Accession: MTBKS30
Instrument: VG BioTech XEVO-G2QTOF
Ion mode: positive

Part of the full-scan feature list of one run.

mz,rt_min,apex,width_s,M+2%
163.040,2.67,1.8e2,14,-
149.935,11.36,7.6e1,8,-
113.963,11.62,3.7e1,5,-
113.963,11.76,9.1e1,7,-
68.994,11.82,5.6e1,8,-
113.962,12.01,6.0e1,6,-
89.509,12.04,9.2e1,5,-
89.505,12.52,8.4e1,11,-
143.958,12.79,7.3e2,3,-
99.969,12.80,3.2e2,3,-
98.961,12.80,1.4e2,4,-
